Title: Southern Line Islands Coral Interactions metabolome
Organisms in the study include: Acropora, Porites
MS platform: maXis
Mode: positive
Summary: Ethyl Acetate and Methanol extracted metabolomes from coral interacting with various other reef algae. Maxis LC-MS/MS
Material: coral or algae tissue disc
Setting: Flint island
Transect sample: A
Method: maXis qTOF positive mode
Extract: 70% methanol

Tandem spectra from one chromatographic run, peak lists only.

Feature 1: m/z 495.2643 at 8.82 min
#Mass	rel. int.
109.1020	1280
114.0612	1226
127.1109	1144
134.9866	1307
137.1317	1389
165.0911	1226
172.1150	1307
182.0836	1117
197.0259	1090
220.8930	1090
222.9328	1199
223.0933	1335
226.9626	1226
233.0448	1307
267.0987	1144
267.1280	1744
268.3011	1226
288.9139	1362
290.1026	1144
290.9778	1144
335.3353	1199
361.1744	1172
420.2298	1254
466.2354	1389
476.1113	1144
486.0820	1199
493.3206	1280
495.2619	9999

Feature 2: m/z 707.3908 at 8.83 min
#Mass	rel. int.
101.0568	2973
157.1239	3108
164.9173	2837
183.0652	3108
184.0737	2905
249.1152	2837
269.1715	3039
303.1829	2837
303.3007	2905
315.1721	3176
335.1859	2837
348.1536	3444
375.8800	3310
391.2843	3039
413.2900	2973
417.3689	2837
423.2708	2905
482.5298	2905
485.2969	2837
504.4005	2837
545.4467	2905
552.3338	3039
601.4853	3108
616.6036	2837
674.3096	2837
705.4236	3715
705.4833	3242
707.3873	9999

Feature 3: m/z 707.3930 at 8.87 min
#Mass	rel. int.
121.0984	889
126.0921	865
165.0555	934
181.1263	1002
184.0739	1299
184.1739	934
188.0539	889
221.1181	1048
237.1495	980
308.9948	865
327.1385	865
339.1955	934
344.2101	1093
349.1537	1048
370.1797	865
371.2104	889
386.2186	980
399.1149	911
411.4757	1025
434.2874	1048
435.2045	980
475.3955	911
499.3626	934
665.5425	889
673.5198	1025
704.4765	889
705.4996	956
707.3930	9999

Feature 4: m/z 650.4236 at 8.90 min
#Mass	rel. int.
130.0676	4433
135.0029	4019
188.1057	5360
195.1531	4433
215.1041	4433
226.9557	4844
234.0152	4534
235.0912	5050
243.9497	4224
263.1226	4224
269.0835	4639
277.1783	5462
279.1002	6285
301.1626	4123
313.1826	4433
375.3209	4019
397.2778	4123
407.2312	4123
411.2979	4740
449.1321	4019
487.2678	5256
568.4254	5566
590.4088	9999
591.4034	8759
616.5151	4329
627.4301	5980
627.4750	4329
637.4355	5873

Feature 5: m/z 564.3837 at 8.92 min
#Mass	rel. int.
97.0792	4221
139.0449	3376
140.1525	2793
158.9673	5454
175.1274	3117
194.0924	3117
197.0834	5000
207.1315	2727
226.9500	9999
228.1307	2986
237.1432	2856
247.1433	2856
251.1645	2856
268.0169	3310
280.0552	2727
307.1431	3310
487.3952	2856
503.3017	2793
519.2959	2727
520.5724	4025
545.2795	2727
561.3196	2793
561.4263	6493
562.3335	2986
562.3820	4091
562.4482	3181
562.8568	3117
564.3785	9091

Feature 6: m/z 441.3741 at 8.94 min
#Mass	rel. int.
109.0658	1857
111.9688	2152
121.1015	2193
123.1217	2109
124.1198	3376
141.0423	1730
141.0589	2193
149.0962	1857
151.1470	1730
159.0459	2447
181.0479	4514
182.0596	1941
183.0681	3672
194.1314	1898
201.1656	2025
205.1712	1814
207.1849	2405
235.1645	3249
271.1968	1730
275.2532	1730
283.1682	1857
287.2420	2658
308.3514	1730
326.2463	1898
421.3612	1772
439.2339	2068
439.2872	2025
441.3737	9999

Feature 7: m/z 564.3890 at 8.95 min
#Mass	rel. int.
109.1003	4758
115.1160	3952
135.1209	7660
158.9707	4194
169.0815	3628
197.0803	3466
217.1038	5000
226.9485	9999
234.1371	4033
235.1676	5244
241.0704	4355
279.6925	3952
295.1588	4033
319.2347	4274
350.2367	3872
398.3081	4033
413.3876	3791
446.3990	4033
482.3797	6049
503.3354	5888
503.4449	4436
504.3619	7255
505.3639	4113
546.5820	3791
549.6154	3791
562.3284	5244
562.3964	4597
562.4395	5644

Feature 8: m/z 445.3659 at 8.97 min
#Mass	rel. int.
123.0423	1254
125.0573	1222
127.0797	1661
134.1164	1348
142.0724	1254
163.1179	1442
181.0620	1348
203.1011	1285
244.1519	1254
249.1845	1254
263.1324	1191
263.1679	1191
265.1347	1285
278.1667	1379
278.2099	1348
279.1602	1379
289.1511	1191
289.2221	1222
295.1896	1285
297.1660	1222
308.1417	1629
309.1592	1191
341.2219	1222
375.3172	1317
399.3455	1222
441.3587	1254
443.3405	2069
445.3633	9999

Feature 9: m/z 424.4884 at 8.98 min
#Mass	rel. int.
108.9088	1647
121.1037	2088
123.0400	1767
147.1173	1927
151.1463	5620
156.1700	1727
161.0553	1526
169.0250	1526
191.1025	1326
197.1351	1485
201.1035	1326
204.1860	1485
228.2781	1806
263.1776	1445
277.1983	1566
308.1627	1687
312.8834	1366
325.2428	1526
338.1150	1485
355.2645	2008
363.1520	1687
367.3054	2048
375.9807	1445
390.2657	1526
393.2675	1727
409.1616	1445
422.1950	1366
424.4870	9999

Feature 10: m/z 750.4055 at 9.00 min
#Mass	rel. int.
117.0879	1714
141.1298	1643
181.0780	1643
184.0790	1678
273.2262	1468
276.1620	1504
334.2856	1958
350.2777	1573
365.1992	1922
387.2440	1748
434.2749	1714
447.3012	1468
463.3150	1538
481.2632	1504
487.3778	1468
549.2515	1573
561.3801	1538
570.1381	1468
606.4310	1748
619.3948	1783
702.6505	1783
709.3743	9999
710.0588	1609
710.3807	3706
711.3821	7309
712.3761	3008
712.7687	1538
748.4608	2132

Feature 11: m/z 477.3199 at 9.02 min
#Mass	rel. int.
97.0695	1144
121.0130	1383
134.9822	1011
153.0529	1861
154.0557	1170
178.1175	1091
206.0875	1037
209.1158	1197
275.9770	1170
305.1584	2207
318.1973	1064
365.1958	4467
366.1935	2766
373.9536	1170
380.2303	1304
391.2889	1170
400.4721	1037
401.1176	1091
415.3203	1037
420.2917	1170
435.3251	1250
448.2935	1064
459.3162	1117
474.4047	1622
475.2825	1676
475.3423	1091
475.3839	1250
477.3178	9999

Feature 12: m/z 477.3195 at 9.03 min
#Mass	rel. int.
95.0855	1244
100.0869	864
152.9928	746
153.0550	3396
154.0582	1200
169.1049	776
171.0657	995
172.1173	820
189.1282	761
203.0388	761
209.0215	1025
221.1301	746
258.2801	1083
292.9031	761
305.1701	966
334.2252	805
341.3059	1390
365.1923	3703
366.1953	1610
415.3597	761
417.2949	1610
447.2445	732
464.5186	966
475.2796	2240
475.3156	1098
475.3408	1230
475.4047	805
477.3178	9999

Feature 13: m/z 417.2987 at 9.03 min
#Mass	rel. int.
108.0900	3174
111.0420	3095
111.1385	2697
144.9623	2619
147.0932	3254
149.0234	4443
163.0798	3095
215.1043	2619
221.1212	3730
223.1264	3095
226.9541	3332
238.9368	3015
292.3651	3332
307.0737	3015
315.2079	2937
332.2958	3491
333.1236	3015
342.1161	3174
361.2053	3491
364.2985	3491
373.1959	3174
374.2771	2778
385.2737	4682
386.2814	2937
387.2827	4602
397.2445	2697
414.3393	2778
417.3008	9999

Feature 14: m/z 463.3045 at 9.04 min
#Mass	rel. int.
89.9289	1731
91.0611	1922
109.1042	2269
111.0084	1961
123.0357	1615
153.0494	1885
154.8472	1885
155.1049	1769
157.1017	1846
159.0686	2076
162.1408	1692
165.0939	1654
179.0697	1731
179.0964	1615
199.0934	2961
208.0982	1615
222.1105	1769
256.7629	1769
271.1544	1999
291.2126	1808
317.1721	1885
319.1815	2076
351.1773	2500
373.0805	1692
403.3221	2038
461.1976	2230
461.3477	4499
463.3038	9999

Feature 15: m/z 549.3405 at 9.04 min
#Mass	rel. int.
91.0535	2246
102.0880	2026
133.1042	2291
135.1256	2600
165.0528	2114
171.0620	2158
183.0616	5947
183.1032	2026
184.0686	2070
220.9318	2114
225.0767	2070
243.0896	2379
284.1540	2026
293.1740	4538
296.3360	2995
305.0785	2644
348.2693	2026
362.0796	2026
362.9739	2070
377.1920	2246
379.2452	2246
391.3204	2291
418.3314	2158
489.3193	3039
546.3748	4582
547.3629	2820
547.3963	2335
549.3408	9999

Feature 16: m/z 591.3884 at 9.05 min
#Mass	rel. int.
123.0897	1016
151.1496	859
155.1074	957
166.8504	879
209.0583	898
228.2032	898
236.0996	918
248.1020	957
279.0806	1191
318.2933	1113
321.1439	957
331.2301	1074
333.2726	957
349.2023	918
359.2637	898
365.2566	1094
419.2479	1035
467.3069	957
469.9999	898
479.2577	2461
480.2711	918
530.3948	898
551.3156	898
588.4357	1367
588.5289	1328
589.3162	976
589.4344	1972
591.3835	9999

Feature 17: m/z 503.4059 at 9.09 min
#Mass	rel. int.
114.9559	4567
116.0554	4052
123.1174	3879
153.0544	3879
183.0574	3879
187.1517	3794
193.1621	3964
203.0671	3276
262.1069	3879
293.1416	3447
303.1487	4223
347.2152	4826
347.2634	3706
375.3251	4482
391.2416	3535
415.3835	4138
417.4078	3447
433.2333	3361
437.2791	5605
442.4091	3447
443.3516	3535
445.3570	3535
459.3341	3361
485.3961	7499
501.2504	3361
501.3173	3620
501.3818	9999
503.4053	9911

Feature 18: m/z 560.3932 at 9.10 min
#Mass	rel. int.
107.0846	876
133.0656	946
179.0694	3037
197.0819	7260
198.0861	1003
208.1321	1200
234.1145	1243
236.1261	1892
239.0914	2005
254.1399	1567
334.1224	1229
376.2123	1031
386.2396	1328
388.2507	2514
389.2459	961
391.2098	1102
446.2540	2020
448.2664	3432
449.2760	1526
451.2290	2541
452.2252	1200
498.3557	1130
500.3742	1455
501.3652	2854
503.3381	1074
557.3957	1102
558.3759	3601
560.3942	9999

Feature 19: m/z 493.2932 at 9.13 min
#Mass	rel. int.
107.0887	4582
108.0796	5414
109.1044	5209
123.1181	4270
144.0937	4480
149.0574	4270
151.0810	4895
153.0568	4792
163.1434	4792
183.0682	5312
191.1013	4895
207.0973	4480
235.1331	5312
253.1084	4792
253.1875	4270
275.2005	4062
321.1366	4167
334.1669	4792
359.0599	4480
377.2748	4062
431.2667	4375
433.3470	5312
436.1726	4167
478.4949	4792
490.3910	9999
491.2171	5000
491.3257	4375
491.4041	7914

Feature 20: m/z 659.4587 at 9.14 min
#Mass	rel. int.
187.1213	1062
195.1450	989
210.1070	897
278.1071	897
279.0971	879
316.1910	897
353.1946	1282
357.2707	1025
393.3072	915
417.3224	1007
443.3331	1135
445.3544	1538
450.5509	879
465.3430	1227
503.3022	915
503.3529	915
514.3374	1190
534.4874	1208
577.4581	1355
578.4438	1099
579.4623	989
599.4403	5126
600.4359	1153
655.5629	879
657.4235	1666
657.4679	2563
657.5153	1483
659.4622	9999

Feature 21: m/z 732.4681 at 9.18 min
#Mass	rel. int.
117.0911	2196
157.1166	2383
165.0529	2009
173.0827	2524
177.9926	2383
189.0788	1963
251.1363	2149
259.9170	2103
277.1856	2242
279.1611	2055
286.3084	2149
321.1365	2055
321.2992	2009
341.2182	2336
346.7256	2290
366.1850	2196
376.2702	2290
392.2499	2383
394.1245	2009
404.2126	2851
456.8504	2242
477.3106	4345
477.3224	2944
664.3979	2196
671.4346	2898
729.4979	4438
730.5552	2336
732.4659	9999

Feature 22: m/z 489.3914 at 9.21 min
#Mass	rel. int.
107.0846	2956
121.0743	3169
136.1222	2817
141.0908	3520
153.0518	5561
158.9643	2746
249.0620	3169
285.2284	4226
290.2520	2817
299.1937	3239
322.2253	3591
333.1835	3169
361.1933	9999
362.1960	4436
389.3541	2746
390.3384	3381
399.2342	2746
401.3008	3733
417.2537	9574
418.2660	4226
420.3159	2746
421.2101	2746
429.2749	3520
432.3939	2817
450.3310	2817
487.3038	4506
487.3706	8520
489.3933	8803

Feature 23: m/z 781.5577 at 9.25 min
#Mass	rel. int.
109.1124	402
110.1043	459
165.1091	402
175.1100	443
183.0465	459
215.1567	385
223.1381	467
264.1244	385
279.1682	385
301.7570	525
302.1494	377
317.2817	418
361.0423	402
365.1915	385
384.2028	369
391.2813	8319
392.2878	2337
409.2989	385
413.2658	9999
414.2669	4355
415.2647	525
417.3604	566
435.1877	369
438.5115	517
465.2864	443
529.4366	369
613.8938	385
690.5473	394

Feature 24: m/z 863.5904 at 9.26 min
#Mass	rel. int.
175.1258	348
226.9478	549
306.1708	403
362.9129	640
391.2801	2566
392.2859	765
393.2958	660
395.2988	355
409.2315	396
413.3076	389
433.4663	410
438.4940	834
438.7533	341
451.3738	403
452.3827	487
473.4012	327
474.3603	431
475.3649	612
475.4344	348
477.3199	369
480.3248	327
495.3013	9999
495.5625	362
496.3044	2983
497.3047	1071
573.3836	355
765.5732	313
860.0915	334

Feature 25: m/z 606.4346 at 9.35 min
#Mass	rel. int.
101.0630	2174
178.0936	3000
197.0821	2217
217.1243	3523
235.1300	3740
242.2525	2174
245.1389	2217
246.1340	2391
258.1497	5610
259.1530	3652
276.1595	8866
277.1604	3130
322.1600	9999
336.1853	6913
337.1973	2912
362.2759	2261
364.1745	3523
365.1842	2695
434.2914	5869
435.2990	2783
448.3029	2391
493.2729	3913
510.5561	3347
603.4826	3696
604.4225	2391
604.4815	3261
604.4955	2391
606.4265	5346

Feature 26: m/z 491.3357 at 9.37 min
#Mass	rel. int.
63.0341	2335
121.1027	2284
157.1016	2793
162.1305	2793
207.1001	2385
248.1368	4011
252.2066	2335
266.1432	4265
277.1088	2639
303.2464	2284
313.1837	4213
332.2013	2488
339.3384	2385
349.2912	2741
361.1975	2539
373.2742	3401
376.2292	2690
378.0211	2690
379.2036	7714
391.1863	2944
429.3656	2893
488.3643	4770
488.4445	2842
489.2024	2335
489.3345	3401
489.3560	3908
489.3855	5024
491.3305	9999

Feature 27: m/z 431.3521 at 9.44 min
#Mass	rel. int.
44.9278	3205
95.0873	3816
97.0262	3740
109.0687	4199
135.1208	3359
139.0121	3664
143.0823	3281
158.9648	9999
167.0327	3359
175.0783	3435
184.8361	3740
205.0799	3664
221.1534	3359
263.1258	3740
263.1646	4274
277.1385	3359
289.2524	3281
317.1753	3740
359.1613	3359
371.1527	3435
373.2285	3816
400.2208	3589
414.3448	5341
415.3387	4045
429.1674	3281
429.2885	4655
429.3795	3281
431.3476	5419

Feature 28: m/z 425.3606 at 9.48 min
#Mass	rel. int.
107.0845	1016
109.1051	787
112.9989	644
121.0655	758
123.0378	1373
125.0617	586
137.1342	586
139.1133	673
146.1027	543
146.9893	543
149.1083	586
153.0912	543
163.1484	572
183.1165	701
189.0870	687
201.1712	615
212.0646	644
215.0400	629
235.1645	658
247.1715	572
253.1399	572
254.1289	801
259.1293	701
289.0766	586
365.1954	615
385.1710	701
423.1525	658
425.3587	9999

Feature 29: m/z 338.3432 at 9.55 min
#Mass	rel. int.
95.0978	6518
97.0655	4045
100.0749	4831
109.1023	4045
113.0581	3034
114.0868	3708
115.0753	4270
121.0611	4270
121.0993	4943
135.1176	9999
136.0130	4494
137.1341	5844
149.1324	5395
156.1376	6406
163.0746	4943
167.1408	5170
170.0923	5283
224.1267	5844
226.2527	4494
236.2400	3708
241.1352	4382
249.1342	4719
252.1686	5058
254.2938	4719
260.9479	3708
268.2975	4382
280.2252	3708
299.3106	4045

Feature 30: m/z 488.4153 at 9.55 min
#Mass	rel. int.
95.0834	850
109.1020	1195
123.0472	1094
139.0778	992
158.9696	911
173.0538	891
175.0678	871
188.1084	952
223.1321	830
226.9479	1701
258.7374	1114
263.1291	871
317.1718	891
318.2823	850
331.1573	952
359.0445	830
375.2151	891
428.3391	830
429.2937	952
462.2689	891
468.2749	871
470.3704	911
475.8077	972
485.3944	810
486.2812	1053
486.4039	1701
486.5827	810
488.4139	9999

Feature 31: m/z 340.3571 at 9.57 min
#Mass	rel. int.
83.0645	1267
101.1188	1267
109.1061	3132
111.1132	1133
114.0995	2467
121.1026	1133
129.1069	1233
135.0062	1233
135.1161	1100
137.0339	1133
137.1294	1400
142.1173	1400
157.1763	1267
159.1236	1400
176.0514	1133
185.1176	1466
212.1862	1400
215.1332	1000
226.1089	1200
230.0465	1367
244.1703	1033
244.2139	1433
257.1167	1400
268.1667	1400
271.3150	1433
338.2355	967
338.3284	1100
340.3575	9999

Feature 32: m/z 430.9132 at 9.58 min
#Mass	rel. int.
139.1294	1599
158.9637	9999
175.0282	1763
193.0844	2049
202.9024	1599
226.9538	9265
227.9533	1845
228.0134	1967
233.1056	1845
246.2991	1722
250.8869	1640
253.1555	2008
264.1307	1967
279.1200	1599
355.1929	1599
359.3347	1557
361.1594	1845
361.2079	1804
371.2906	1599
373.2453	1845
374.2842	1845
389.2320	1886
392.3441	1599
395.0889	1557
401.2566	1681
429.1961	1557
429.3143	2870
429.3714	3773

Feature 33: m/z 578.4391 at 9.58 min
#Mass	rel. int.
113.0961	1410
153.1280	1344
158.9605	1705
183.1353	1902
233.2332	1540
241.1845	1509
247.2026	1344
253.2062	1902
262.1548	1509
300.3375	1344
317.1362	1738
317.2816	1606
323.1581	1738
345.1964	1377
395.2352	1443
446.1631	1509
459.3292	1540
482.5316	1443
511.4052	1344
515.3754	1443
515.4341	1476
519.2458	1410
540.7852	1509
555.8382	1344
562.5847	2820
576.3718	1443
576.8677	2458
578.4390	9999

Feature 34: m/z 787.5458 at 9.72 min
#Mass	rel. int.
90.9661	1943
136.1152	2037
158.9642	2607
222.1492	2037
226.9524	2180
311.1232	2322
321.1686	2654
325.1759	2558
371.2373	2369
379.9131	2512
417.3669	2132
445.3525	2369
466.5339	2890
488.8069	2132
513.3987	1991
538.9728	1991
545.1125	1991
623.5577	2085
709.3813	3601
719.3782	2369
727.5145	2795
731.5524	1991
784.6104	2417
785.1436	2037
785.5980	2322
785.6200	4787
785.7298	2132
787.5461	9999

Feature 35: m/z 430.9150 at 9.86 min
#Mass	rel. int.
109.1041	1769
121.0633	1577
123.0422	2038
137.0619	1615
149.0257	2038
150.1381	1654
158.9669	5424
201.1204	1615
205.0914	1538
225.1077	1769
226.9515	9999
238.1129	1577
263.1970	1461
275.1657	1538
305.2313	1538
317.1826	1654
319.0249	1731
332.9417	1461
348.1428	1500
357.2442	1654
370.2447	1500
373.2071	1692
373.3004	1577
377.2050	1538
428.2269	2115
429.2646	3115
429.3310	2654
429.3689	2539

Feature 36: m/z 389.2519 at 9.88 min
#Mass	rel. int.
161.1411	841
166.0824	715
167.0379	698
172.1021	930
190.8921	662
191.1782	751
193.0817	698
205.0942	734
217.0937	787
222.1314	930
235.1419	734
249.1374	859
271.1476	698
275.1805	841
276.1984	805
293.1379	787
301.1488	841
323.1762	715
325.3338	769
326.2534	876
331.2080	930
333.2068	984
347.2409	751
359.2030	1449
386.2263	698
386.9150	769
387.2354	1825
389.2510	9999

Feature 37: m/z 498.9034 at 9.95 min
#Mass	rel. int.
62.9488	1111
90.9756	1237
107.9679	1161
118.9181	1313
139.0216	1187
158.9658	5683
172.1440	1136
175.1329	1111
181.0453	3132
191.0463	1262
226.9526	9999
241.1540	1439
289.1749	1313
345.2154	1692
361.2658	1136
362.9356	2121
429.2404	1389
429.2767	1187
431.3146	1413
461.2685	1136
479.4009	1262
492.9732	1187
496.2678	1439
496.3409	3105
496.5801	3383
496.8289	1869
497.3348	2827
497.3701	1313

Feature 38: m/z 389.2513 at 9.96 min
#Mass	rel. int.
123.0808	605
123.1130	704
127.0752	605
147.0908	589
165.0837	704
178.0617	573
179.0724	704
184.8945	1391
188.9842	802
195.1033	589
200.1085	851
204.9576	573
239.1245	573
248.1646	655
255.1740	1113
257.0405	720
287.0567	655
305.1674	655
319.1780	605
321.1759	884
331.1865	589
332.2124	737
333.1764	835
342.2265	638
347.2152	638
359.1731	622
387.2334	2422
389.2522	9999

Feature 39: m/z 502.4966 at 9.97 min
#Mass	rel. int.
99.0422	2754
107.0474	2978
137.0968	2529
149.0718	3203
158.9655	2754
163.0034	2697
193.1978	2472
217.1212	4101
226.9538	2585
236.1268	2416
243.9465	2585
252.8735	4326
277.1418	2529
293.1344	2359
315.1991	2641
355.0617	2472
356.1201	2810
392.2063	2529
401.3604	3034
417.2365	2416
443.3430	2810
459.4360	2359
469.2746	2585
488.4591	2472
499.3307	2416
499.7938	2866
500.5238	3540
502.4895	9999

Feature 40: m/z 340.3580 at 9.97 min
#Mass	rel. int.
96.8734	583
102.0868	772
107.0865	1149
109.0625	703
110.0980	635
114.0910	755
116.1073	1269
118.0016	995
125.1017	755
135.1162	892
137.1018	720
147.0230	772
163.1483	514
172.1740	823
176.0013	652
179.1041	617
186.1917	926
200.1990	703
213.1092	737
214.2147	720
225.1135	737
242.2522	686
265.1248	686
270.2896	669
286.3083	617
293.1651	583
308.1450	600
340.3564	9999

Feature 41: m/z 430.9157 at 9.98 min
#Mass	rel. int.
109.0999	2866
119.0461	3313
121.0998	2866
123.0841	2802
132.9846	3183
151.1078	2484
158.9653	9999
180.0510	2420
195.0614	2739
201.0469	2549
226.9520	3056
241.1939	2739
249.1090	2420
258.1550	2420
261.1505	2739
268.2939	2484
273.0747	2739
291.1987	3056
298.3369	2993
331.1825	2676
343.2210	2484
345.2687	4267
346.2845	3313
371.2294	2676
373.2296	3056
391.2018	2802
429.2614	7133
429.3145	5541

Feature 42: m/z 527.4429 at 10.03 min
#Mass	rel. int.
109.1044	982
123.0843	768
130.1585	839
151.0395	928
181.1612	928
195.0615	1196
225.1406	785
254.2750	821
277.1487	839
305.1488	768
321.3400	821
337.1643	768
344.3321	804
349.1315	857
442.2165	839
442.2542	768
456.3870	911
459.4068	857
460.4249	1285
463.1255	857
468.3399	804
524.5931	1214
524.6218	1161
525.2911	982
525.3456	1750
525.4259	1036
525.8536	893
527.4450	9999

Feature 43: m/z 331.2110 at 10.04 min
#Mass	rel. int.
95.0816	746
108.0816	2189
118.9703	1443
137.0947	1940
138.1010	1791
161.0908	1990
187.0946	2737
199.0963	1841
211.1095	1990
231.9588	1990
247.1062	1443
275.1644	895
292.1578	1642
310.1403	2040
313.1655	1294
329.1723	796
329.2012	2040
331.2100	9999

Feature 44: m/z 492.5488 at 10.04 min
#Mass	rel. int.
110.1024	533
123.0412	1015
123.1187	596
124.0490	876
125.1353	558
167.1051	584
204.0896	520
226.9662	596
228.9615	520
241.9120	660
248.1052	584
256.2690	571
268.3020	812
270.3204	914
289.2496	596
296.1174	571
371.2416	762
409.4641	533
423.3537	558
432.2785	660
474.3031	558
478.5518	685
489.3076	723
489.4259	850
490.3802	622
490.4276	596
490.5343	1599
492.5500	9999

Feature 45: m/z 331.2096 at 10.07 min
#Mass	rel. int.
109.1039	1948
121.0896	1645
141.0896	1861
149.0914	1212
169.0997	1212
187.1462	1341
199.0877	1515
215.1247	1385
240.2739	1948
242.2803	1515
257.1393	909
261.2022	519
263.1293	1125
271.1314	1861
273.1737	1817
306.1397	1341
313.2251	2121
329.1540	1601
329.3707	1299
331.2114	9999

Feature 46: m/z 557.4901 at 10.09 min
#Mass	rel. int.
147.9149	1388
179.0657	1230
198.1227	1308
200.9510	1439
216.9236	1780
218.9215	1597
226.9530	2983
282.3314	1230
285.0434	1283
289.1712	1204
320.1954	1230
331.6862	1204
389.3499	1230
405.2895	1178
411.3099	1204
417.2081	1178
458.3530	1361
459.3532	1388
461.3492	1178
489.4185	1832
497.4472	1544
499.4422	1885
554.8853	1963
555.3578	2173
555.4418	2015
555.4756	3010
555.8693	1335
557.4883	9999

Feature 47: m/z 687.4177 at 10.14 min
#Mass	rel. int.
109.1041	1404
151.0417	1128
173.1244	1153
181.1235	1328
219.1002	1304
226.0821	1103
226.9489	2330
273.0681	1203
343.2062	1103
352.8950	1203
358.2604	1178
379.1633	1128
421.0137	1428
447.3874	1153
514.4045	1153
541.4910	1178
545.3798	1153
549.2371	1504
554.3659	1153
574.3336	1254
625.5270	1278
626.5129	1504
683.4987	1178
685.4402	7768
685.5287	4035
685.5673	3408
685.6376	1328
687.4130	9999

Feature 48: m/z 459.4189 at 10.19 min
#Mass	rel. int.
123.0841	7238
160.0766	5131
201.1005	5525
217.1112	5394
223.0934	5262
231.8462	6186
249.1687	5000
289.1035	5923
289.1373	5262
299.1625	4868
313.1966	6449
319.1883	5788
339.1953	6712
340.3142	5262
347.2296	5262
363.2238	5923
393.2081	5131
399.1822	5923
399.2975	4868
401.2646	5788
404.3084	7238
431.2314	5262
443.2990	5262
443.3235	5788
445.1716	5000
457.2478	6975
457.2769	9999
457.3150	7895

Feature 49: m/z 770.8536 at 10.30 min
#Mass	rel. int.
98.9847	1152
128.1115	1127
136.1151	1177
184.0773	2108
204.0778	1177
226.9520	9999
294.9409	2009
307.1884	1250
311.1535	1396
362.9252	6591
379.9173	1274
387.2854	1274
430.9131	3701
431.2149	1225
448.2635	1201
473.3708	1152
480.5503	1372
494.5611	2427
495.5700	1863
501.4647	1152
529.4501	1446
543.5983	1127
701.4294	1936
702.4318	1225
767.6035	1299
768.4666	1642
768.5988	1323
768.7148	2009

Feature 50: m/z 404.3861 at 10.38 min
#Mass	rel. int.
97.0811	3307
107.0865	3077
123.0841	3386
132.8354	3077
132.9869	3230
133.9803	3463
142.9442	3539
155.1071	2924
181.0810	3077
247.1306	3077
255.0559	3077
269.0703	3000
275.1010	2924
279.1864	4001
293.1547	3307
305.2032	3922
305.2484	3769
317.2035	3153
329.1679	3000
335.1021	3386
336.1960	4308
343.1618	3230
349.1649	3616
361.2349	3000
380.8392	3230
401.2206	3000
402.2895	3230
402.4067	9999

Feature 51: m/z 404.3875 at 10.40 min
#Mass	rel. int.
65.9589	5924
129.9881	6790
135.0024	5432
148.0504	4690
151.1126	5309
167.0610	5432
184.1656	5309
222.8526	6419
237.1554	9999
265.1539	5556
275.9204	5432
287.1406	4814
288.1566	5185
305.1336	5185
313.1965	8391
315.2321	6542
330.1798	4938
331.2060	9875
332.2699	5309
335.1422	5803
348.2724	5924
349.2568	5061
359.1787	5061
363.1857	4938
366.2570	5061
385.2018	5309
401.2924	6666
402.3137	6048
